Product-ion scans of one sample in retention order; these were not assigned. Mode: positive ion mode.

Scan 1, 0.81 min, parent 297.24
297.34 <5>  297.24 <100>  295.22 <5>  279.23 <5>  279.14 <8>  275.26 <5>  273.49 <6>  257.24 <8>  253.38 <8>  248.57 <9>  226.03 <6>  225.70 <4>  221.54 <7>  220.12 <6>  210.02 <6>  208.94 <7>  191.98 <7>  184.97 <6>  155.32 <9>  104.22 <7>  83.63 <12>  79.88 <8>

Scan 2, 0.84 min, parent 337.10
337.48 <10>  337.09 <100>  335.22 <47>  319.28 <55>  317.09 <12>  298.28 <28>  281.23 <13>  253.22 <21>  247.04 <14>  243.87 <29>  212.90 <26>  181.96 <8>  170.46 <20>  135.54 <5>

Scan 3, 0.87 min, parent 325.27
325.27 <100>  325.23 <22>  323.21 <26>  309.15 <7>  306.66 <26>  305.32 <22>  304.94 <15>  303.29 <11>  286.28 <5>  285.28 <42>  284.37 <37>  267.27 <53>  240.99 <28>  210.11 <17>  169.84 <26>  144.61 <44>  95.09 <23>

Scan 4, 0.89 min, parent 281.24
281.24 <72>  279.09 <46>  227.04 <37>  222.12 <21>  189.03 <44>  164.86 <5>  164.16 <33>  148.52 <7>  148.47 <35>  135.12 <100>

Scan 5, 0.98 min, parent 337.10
337.11 <100>  335.27 <11>  320.29 <18>  314.85 <21>  296.06 <7>  295.19 <10>  294.63 <19>  276.14 <17>  269.95 <18>  264.39 <23>  176.49 <18>

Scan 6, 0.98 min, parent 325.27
325.27 <100>  325.24 <40>  325.19 <36>  288.39 <31>  286.28 <33>  285.28 <31>  277.10 <35>  270.07 <20>  268.27 <42>  267.27 <46>  260.98 <38>  95.08 <23>  92.91 <59>

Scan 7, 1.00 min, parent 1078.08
1038.92 <14>  1017.23 <11>  987.67 <30>  961.02 <34>  944.97 <22>  928.28 <41>  883.94 <22>  881.08 <18>  878.61 <33>  865.38 <34>  598.96 <12>  536.24 <23>  535.85 <35>  278.31 <5>  161.83 <17>  157.08 <100>  157.05 <47>  153.75 <23>  129.57 <34>

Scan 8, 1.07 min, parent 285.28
285.28 <100>  285.17 <39>  271.18 <25>  267.14 <17>  265.24 <19>  265.18 <27>  265.15 <20>  264.89 <20>  255.46 <41>  247.24 <22>  245.15 <36>  244.44 <34>  240.18 <11>  234.92 <35>  195.17 <27>  170.18 <16>  125.10 <30>  84.01 <29>

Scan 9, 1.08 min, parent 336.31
336.18 <70>  334.34 <32>  334.11 <32>  333.93 <24>  330.79 <40>  322.57 <86>  321.29 <62>  320.75 <28>  319.29 <96>  317.17 <80>  296.19 <82>  293.16 <68>  284.75 <54>  270.96 <96>  269.96 <52>  255.01 <58>  225.87 <52>  206.98 <92>  182.02 <100>  151.09 <72>  129.07 <78>  112.66 <60>

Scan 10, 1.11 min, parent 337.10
337.10 <100>  337.03 <12>  335.23 <12>  335.17 <12>  324.91 <13>  320.30 <15>  320.27 <11>  319.28 <44>  319.17 <11>  294.18 <12>  286.37 <13>  275.27 <15>  270.49 <11>  268.63 <19>  255.90 <11>  195.64 <13>  194.33 <15>  175.77 <15>  154.11 <12>  134.67 <13>  126.66 <11>  122.07 <18>

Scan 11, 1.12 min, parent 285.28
285.28 <100>  285.03 <41>  283.27 <35>  283.23 <31>  283.18 <29>  279.51 <44>  271.19 <56>  265.25 <36>  265.18 <40>  258.41 <35>  247.24 <71>  242.07 <49>  241.33 <35>  241.03 <45>  239.97 <31>  238.20 <32>  215.20 <38>  193.49 <31>  173.41 <35>  172.86 <30>  172.00 <39>  164.92 <41>

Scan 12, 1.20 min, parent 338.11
338.34 <60>  338.11 <72>  336.28 <54>  335.60 <45>  319.85 <57>  319.29 <54>  318.93 <58>  315.37 <43>  296.09 <58>  276.21 <66>  241.29 <100>  228.19 <49>  226.21 <52>  213.22 <51>  211.06 <55>  206.33 <63>  203.56 <63>  196.18 <66>  183.97 <54>  183.03 <48>  118.02 <45>  79.06 <51>

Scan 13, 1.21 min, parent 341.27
341.54 <6>  341.27 <100>  339.26 <20>  301.07 <18>  299.14 <24>  283.78 <18>  281.67 <21>  278.39 <25>  260.42 <7>  216.91 <17>  196.89 <22>  189.76 <29>  163.07 <20>  154.14 <22>  148.11 <17>  139.68 <3>  135.81 <34>

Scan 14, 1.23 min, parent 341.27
341.59 <10>  341.27 <100>  341.21 <8>  339.25 <16>  339.22 <10>  333.46 <13>  322.47 <16>  318.19 <18>  311.20 <17>  297.37 <9>  294.06 <7>  284.36 <4>  282.25 <16>  281.24 <11>  239.03 <9>  212.93 <16>  192.17 <13>  164.07 <12>  163.08 <31>  160.56 <13>  158.90 <8>  143.73 <4>

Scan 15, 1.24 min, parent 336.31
334.32 <84>  327.70 <16>  320.29 <56>  262.85 <100>  253.50 <80>  182.99 <27>  148.19 <64>  133.18 <87>  133.08 <31>  80.72 <80>

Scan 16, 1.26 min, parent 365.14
365.13 <100>  363.52 <11>  350.05 <9>  345.17 <10>  343.26 <18>  343.04 <9>  305.16 <11>  298.47 <13>  297.24 <13>  289.91 <6>  285.13 <12>  283.90 <11>  280.88 <12>  254.22 <8>  253.21 <15>  250.97 <21>  211.42 <14>  210.98 <16>  136.22 <15>  131.15 <19>  110.95 <12>  101.05 <14>

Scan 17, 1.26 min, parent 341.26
341.41 <6>  341.27 <100>  341.22 <23>  340.98 <8>  339.58 <12>  339.26 <16>  300.98 <22>  281.25 <17>  264.96 <16>  253.22 <16>  224.86 <13>  201.14 <24>  196.92 <11>  187.63 <23>  174.19 <5>  163.07 <24>  162.94 <11>  162.73 <28>  160.93 <15>  159.09 <19>  131.54 <22>  131.01 <22>

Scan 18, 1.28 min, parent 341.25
341.27 <100>  340.86 <24>  339.12 <27>  313.06 <31>  295.19 <22>  293.57 <16>  281.26 <26>  278.80 <16>  272.22 <24>  164.07 <30>  163.07 <36>  130.02 <18>  105.03 <20>  99.52 <24>

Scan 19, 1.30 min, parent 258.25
256.15 <98>  240.16 <87>  237.53 <28>  234.96 <91>  219.02 <79>  187.17 <68>  185.15 <85>  164.15 <19>  140.12 <66>  131.26 <79>  130.96 <100>  123.08 <57>  92.53 <75>

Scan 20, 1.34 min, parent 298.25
298.24 <100>  265.20 <20>  259.00 <40>  258.26 <42>  252.00 <30>  244.20 <8>  236.69 <13>  236.25 <31>  234.28 <46>  221.96 <29>  219.47 <28>  210.13 <15>  203.40 <9>  184.07 <38>  160.69 <42>  148.02 <13>  138.86 <47>  123.24 <23>  117.29 <40>  115.54 <29>

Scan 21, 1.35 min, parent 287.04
285.43 <14>  285.28 <100>  276.45 <27>  255.29 <24>  187.17 <27>  152.75 <19>  139.80 <8>

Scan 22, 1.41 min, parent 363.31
359.25 <100>  341.18 <44>  341.07 <69>  335.85 <62>  324.16 <71>  323.22 <19>  307.85 <92>  250.08 <60>  247.24 <33>  191.51 <33>  179.28 <73>  112.92 <12>  111.28 <69>

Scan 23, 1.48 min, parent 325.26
325.56 <26>  325.27 <100>  325.23 <31>  305.04 <18>  303.29 <25>  302.91 <33>  292.24 <40>  287.04 <30>  285.27 <33>  285.22 <29>  271.19 <25>  271.00 <25>  267.27 <17>  266.55 <24>  247.17 <20>  240.68 <6>  239.08 <28>  227.24 <27>  223.62 <34>  214.02 <23>  148.07 <32>  102.62 <28>

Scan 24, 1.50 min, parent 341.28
341.26 <100>  341.21 <17>  339.25 <16>  315.77 <11>  302.98 <19>  295.20 <16>  282.25 <14>  277.10 <15>  264.07 <17>  172.83 <17>  164.07 <17>  155.16 <8>  105.03 <28>

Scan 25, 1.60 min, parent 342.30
342.38 <13>  342.27 <46>  327.21 <32>  316.92 <20>  252.10 <8>  252.02 <41>  248.91 <31>  223.17 <65>  211.07 <31>  163.10 <55>  163.08 <100>  136.81 <33>  105.03 <89>  95.10 <37>

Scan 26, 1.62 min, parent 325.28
325.27 <73>  286.27 <40>  285.28 <100>  281.87 <21>  279.39 <42>  268.27 <47>  207.20 <46>  180.94 <55>  158.98 <58>  142.01 <58>  127.01 <46>

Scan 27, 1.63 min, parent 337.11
337.11 <100>  331.20 <3>  329.20 <8>  321.31 <12>  319.28 <17>  319.20 <13>  316.93 <10>  313.20 <5>  281.25 <11>  247.25 <7>  246.45 <14>  229.28 <8>  223.07 <13>  188.92 <8>  156.89 <11>  142.88 <12>  125.13 <10>  121.91 <3>

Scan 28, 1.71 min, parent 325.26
325.26 <100>  311.14 <37>  307.18 <25>  303.28 <26>  296.68 <39>  284.89 <33>  267.16 <27>  239.13 <31>  220.89 <34>  120.29 <26>  100.70 <15>  78.44 <27>

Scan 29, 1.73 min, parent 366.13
366.14 <100>  365.95 <26>  365.87 <27>  362.15 <22>  309.04 <57>  253.21 <46>  252.85 <53>  251.18 <74>  243.10 <41>  233.55 <74>  173.70 <49>  135.05 <73>  107.74 <38>  81.43 <59>

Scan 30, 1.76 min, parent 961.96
961.99 <26>  961.95 <10>  959.95 <100>  958.99 <19>  957.99 <14>  933.46 <23>  933.02 <9>  908.55 <16>  888.62 <4>  822.82 <22>  755.19 <21>  749.95 <8>  748.76 <15>  651.85 <14>  647.43 <13>  613.74 <21>

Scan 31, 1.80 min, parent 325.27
325.27 <100>  325.20 <31>  325.09 <22>  323.23 <25>  305.06 <37>  303.29 <19>  286.26 <21>  285.38 <23>  285.28 <21>  271.91 <26>  267.43 <16>  267.27 <31>  264.10 <16>  263.95 <11>  238.16 <14>  227.19 <15>  188.80 <25>  145.13 <22>  127.99 <11>  111.99 <19>  109.10 <26>  97.10 <23>

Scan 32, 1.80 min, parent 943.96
944.11 <22>  943.98 <100>  869.51 <32>  812.11 <26>  712.79 <15>  537.81 <20>  221.58 <11>  98.68 <17>  97.22 <15>

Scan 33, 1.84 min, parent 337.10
337.25 <12>  337.10 <100>  335.21 <11>  334.85 <6>  324.07 <11>  321.32 <18>  281.24 <14>  272.05 <11>  259.78 <6>  244.92 <16>  239.15 <21>  232.52 <24>  208.95 <22>  164.01 <16>  151.32 <11>  131.00 <16>  107.04 <22>

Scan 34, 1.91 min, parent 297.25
297.24 <100>  297.14 <5>  285.14 <6>  282.08 <8>  278.96 <8>  271.20 <7>  257.24 <7>  240.71 <4>  238.95 <6>  237.10 <6>  226.96 <7>  209.22 <7>  199.07 <6>  193.13 <11>  190.80 <5>  186.90 <6>  184.26 <7>  133.04 <6>  96.31 <8>  85.33 <6>  82.33 <5>  79.95 <6>

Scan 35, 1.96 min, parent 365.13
365.14 <100>  348.68 <18>  348.64 <13>  341.24 <9>  324.13 <10>  320.88 <11>  307.34 <9>  305.45 <14>  295.05 <13>  294.17 <11>  288.63 <13>  275.02 <12>  262.97 <14>  254.07 <11>  243.09 <14>  235.64 <15>  233.08 <14>  229.64 <15>  201.84 <9>  161.09 <14>  141.16 <13>  107.08 <11>

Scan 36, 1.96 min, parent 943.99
944.00 <100>  922.99 <16>  901.23 <19>  800.57 <11>  791.69 <17>  782.82 <17>  767.57 <22>  718.90 <18>  673.02 <20>  602.02 <18>  576.18 <12>  555.98 <31>  500.73 <17>  450.79 <26>  304.19 <24>  291.87 <4>  239.77 <20>  156.40 <6>

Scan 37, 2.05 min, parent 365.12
365.19 <13>  365.14 <100>  365.07 <11>  361.09 <10>  350.21 <13>  348.83 <10>  339.44 <10>  324.18 <14>  320.69 <11>  301.15 <12>  297.24 <13>  260.10 <12>  253.22 <13>  252.98 <15>  232.08 <11>  207.85 <17>  199.66 <15>  180.29 <12>  145.01 <12>  92.18 <13>  88.22 <14>  78.74 <10>

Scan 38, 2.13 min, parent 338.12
338.47 <27>  338.37 <12>  338.33 <43>  338.11 <94>  338.00 <13>  337.86 <19>  329.11 <72>  320.29 <49>  319.24 <87>  306.68 <51>  305.62 <42>  302.89 <58>  297.21 <51>  293.13 <57>  283.25 <48>  253.21 <40>  234.94 <48>  208.65 <100>  186.99 <48>  157.50 <67>  151.09 <58>  77.74 <42>

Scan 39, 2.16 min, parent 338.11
338.11 <100>  320.29 <24>  319.32 <30>  319.28 <22>  314.90 <20>  313.20 <31>  298.01 <7>  295.50 <17>  281.25 <46>  279.19 <28>  276.91 <25>  262.56 <16>  228.07 <27>  216.48 <40>  208.66 <14>  206.79 <26>  152.02 <32>  128.77 <15>  122.43 <38>  99.13 <34>

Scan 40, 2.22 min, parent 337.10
337.19 <10>  337.10 <100>  334.90 <12>  323.97 <20>  317.25 <11>  293.04 <7>  291.07 <14>  283.41 <19>  281.24 <12>  274.71 <2>  261.39 <11>  247.11 <10>  246.91 <18>  242.38 <12>  241.20 <21>  225.70 <16>  213.17 <15>  200.89 <18>  171.04 <12>  116.96 <16>

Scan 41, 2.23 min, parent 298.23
298.29 <44>  298.24 <100>  283.92 <33>  279.19 <33>  269.18 <38>  265.15 <34>  257.24 <48>  250.25 <43>  246.59 <38>  239.23 <34>  238.06 <47>  221.24 <53>  221.15 <36>  215.91 <35>  211.93 <31>  169.94 <42>  168.88 <48>  163.07 <42>  147.11 <50>  125.45 <50>  122.13 <36>  121.90 <45>

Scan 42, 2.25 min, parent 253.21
253.21 <100>  253.15 <21>  253.11 <24>  251.16 <30>  251.12 <30>  224.92 <27>  222.87 <28>  219.21 <23>  216.88 <25>  193.98 <25>  155.27 <20>  89.58 <27>

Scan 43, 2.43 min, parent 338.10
338.15 <15>  338.11 <100>  319.30 <56>  257.25 <60>  253.19 <53>  243.05 <51>  201.09 <68>  158.40 <10>  149.06 <60>

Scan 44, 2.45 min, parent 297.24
297.24 <100>  297.16 <8>  297.14 <7>  297.07 <7>  297.03 <11>  291.72 <8>  276.25 <7>  247.62 <9>  242.85 <9>  242.27 <9>  235.14 <8>  226.95 <9>  222.91 <8>  221.23 <9>  209.13 <8>  196.95 <7>  183.10 <8>  171.85 <9>  137.76 <8>  130.95 <7>  95.09 <9>  89.03 <8>

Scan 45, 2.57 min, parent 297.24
297.24 <100>  297.12 <8>  286.70 <9>  279.17 <9>  266.42 <11>  265.77 <10>  258.23 <8>  257.24 <10>  252.03 <9>  251.96 <10>  236.90 <8>  213.75 <8>  197.61 <9>  189.93 <7>  161.55 <11>  141.13 <9>  135.90 <10>  123.14 <9>  113.69 <7>  110.04 <8>  98.64 <12>  76.43 <8>

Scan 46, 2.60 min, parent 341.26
341.55 <5>  341.31 <10>  341.26 <100>  339.10 <8>  321.24 <8>  294.18 <12>  281.25 <12>  276.90 <9>  211.41 <12>  164.07 <13>  163.07 <20>  162.90 <3>  151.38 <5>  149.09 <9>  147.82 <9>  105.03 <7>

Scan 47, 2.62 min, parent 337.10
337.11 <100>  336.91 <7>  333.53 <12>  328.24 <8>  288.64 <9>  287.55 <9>  271.18 <7>  268.75 <1>  249.90 <11>  224.08 <8>

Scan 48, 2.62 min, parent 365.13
365.48 <3>  365.24 <9>  365.19 <8>  365.13 <100>  363.29 <19>  347.34 <13>  341.68 <5>  333.18 <5>  307.26 <9>  304.99 <14>  283.14 <8>  280.32 <18>  243.10 <12>  239.23 <13>  205.07 <10>  202.60 <13>

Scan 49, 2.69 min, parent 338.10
338.11 <100>  329.59 <47>  295.18 <38>  277.27 <49>  275.70 <56>  260.12 <52>  255.73 <36>  245.26 <47>  231.89 <36>  228.54 <32>  217.70 <38>  199.14 <43>  195.03 <52>  169.23 <45>  135.35 <57>  115.63 <47>  102.30 <69>

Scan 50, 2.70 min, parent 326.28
326.27 <100>  317.67 <43>  293.84 <18>  285.28 <51>  281.18 <39>  273.43 <51>  268.95 <76>  267.26 <10>  267.16 <53>  200.95 <29>  172.39 <35>  145.17 <41>  126.83 <37>

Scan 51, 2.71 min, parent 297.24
297.24 <100>  296.97 <6>  279.93 <8>  270.37 <6>  266.58 <5>  264.57 <6>  259.09 <8>  258.08 <5>  257.24 <13>  255.91 <7>  245.22 <5>  244.19 <6>  240.97 <6>  232.62 <5>  215.02 <7>  207.84 <4>  199.96 <5>  196.18 <5>  160.96 <6>  140.57 <6>  133.10 <5>  108.83 <5>

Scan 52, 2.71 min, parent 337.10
337.24 <18>  337.10 <100>  336.95 <11>  319.14 <18>  314.19 <23>  311.75 <5>  246.88 <18>  245.77 <13>  244.98 <13>  213.08 <18>  206.49 <20>  134.27 <20>  125.06 <7>  93.79 <19>

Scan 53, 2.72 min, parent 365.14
365.14 <100>  344.88 <26>  321.36 <28>  306.27 <5>  256.26 <18>  254.21 <18>  253.22 <22>  196.01 <9>  192.48 <25>  174.97 <19>  105.77 <25>  102.72 <20>

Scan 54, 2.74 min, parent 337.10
337.47 <5>  337.25 <6>  337.10 <100>  336.89 <6>  335.20 <8>  319.28 <10>  319.18 <4>  315.65 <3>  296.61 <15>  296.21 <7>  293.85 <8>  288.20 <10>  285.27 <9>  277.08 <6>  271.93 <9>  264.06 <5>  242.35 <11>  168.46 <9>  167.73 <5>  148.92 <9>  142.80 <1>  123.40 <9>

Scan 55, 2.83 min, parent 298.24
298.25 <100>  285.97 <38>  272.19 <38>  258.25 <32>  257.26 <41>  256.90 <34>  256.41 <32>  251.09 <43>  239.86 <39>  217.55 <46>  208.94 <34>  208.35 <33>  195.58 <38>  186.01 <32>  185.95 <41>  169.14 <38>  141.10 <35>  123.12 <38>  116.23 <31>  105.51 <34>  97.31 <38>  91.50 <41>

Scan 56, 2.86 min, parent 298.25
298.33 <34>  298.24 <100>  281.88 <45>  281.17 <36>  243.99 <53>  233.73 <16>  229.32 <16>  220.22 <76>  210.37 <37>  194.88 <33>  167.87 <22>  160.75 <48>  159.74 <58>  127.83 <22>  123.12 <54>  112.32 <57>

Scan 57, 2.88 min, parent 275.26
275.15 <100>  273.19 <24>  273.11 <21>  257.65 <35>  246.10 <23>  242.01 <42>  216.92 <23>  182.95 <25>  159.96 <19>  152.95 <40>  107.08 <42>  97.97 <21>  83.10 <34>

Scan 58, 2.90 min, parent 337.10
337.15 <13>  337.11 <100>  335.17 <9>  319.29 <11>  316.05 <11>  313.56 <8>  301.39 <12>  295.19 <11>  293.20 <9>  281.24 <9>  275.26 <11>  258.37 <12>  245.01 <11>  244.75 <8>  238.88 <13>  217.05 <13>  193.71 <10>  170.12 <11>  135.47 <10>  120.91 <10>  104.58 <12>  80.90 <10>

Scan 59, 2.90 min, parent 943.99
944.00 <100>  942.32 <16>  942.02 <30>  930.94 <18>  860.69 <20>  856.16 <24>  851.74 <20>  832.78 <20>  800.91 <24>  800.67 <16>  791.54 <17>  766.93 <36>  703.93 <20>  673.44 <16>  672.69 <16>  654.08 <24>  651.07 <19>  642.92 <24>  541.84 <16>  417.09 <23>  377.46 <31>  293.18 <28>

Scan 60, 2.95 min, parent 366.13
366.14 <100>  366.00 <28>  365.81 <12>  364.09 <33>  362.68 <22>  362.38 <29>  341.18 <71>  340.20 <45>  309.71 <54>  304.24 <40>  281.17 <45>  268.02 <35>  253.21 <48>  252.27 <63>  226.04 <48>  219.22 <64>  205.52 <63>  191.30 <47>  135.06 <59>  92.14 <6>

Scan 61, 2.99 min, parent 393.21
393.21 <100>  393.07 <12>  391.34 <15>  391.21 <20>  369.07 <15>  354.23 <13>  352.92 <14>  333.03 <16>  332.89 <15>  331.85 <13>  329.70 <18>  329.18 <14>  311.18 <15>  301.54 <14>  295.18 <13>  291.93 <12>  282.25 <15>  280.23 <13>  269.17 <12>  259.98 <21>  223.11 <13>  112.51 <17>

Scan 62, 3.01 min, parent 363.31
363.31 <52>  363.21 <79>  361.24 <29>  347.31 <73>  345.28 <84>  340.47 <75>  334.02 <71>  329.01 <84>  322.12 <57>  319.45 <80>  310.50 <100>  285.11 <39>  281.24 <89>  275.40 <57>  270.09 <98>  263.90 <66>  253.22 <71>  250.08 <46>  184.55 <73>  105.03 <16>

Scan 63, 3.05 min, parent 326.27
326.27 <78>  309.10 <55>  304.07 <27>  303.31 <22>  295.34 <88>  288.29 <57>  288.00 <47>  286.29 <88>  285.28 <94>  284.41 <49>  268.24 <100>  267.26 <73>  228.11 <22>  85.36 <82>  78.64 <86>

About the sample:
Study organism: Homo sapiens
MS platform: maXis
Data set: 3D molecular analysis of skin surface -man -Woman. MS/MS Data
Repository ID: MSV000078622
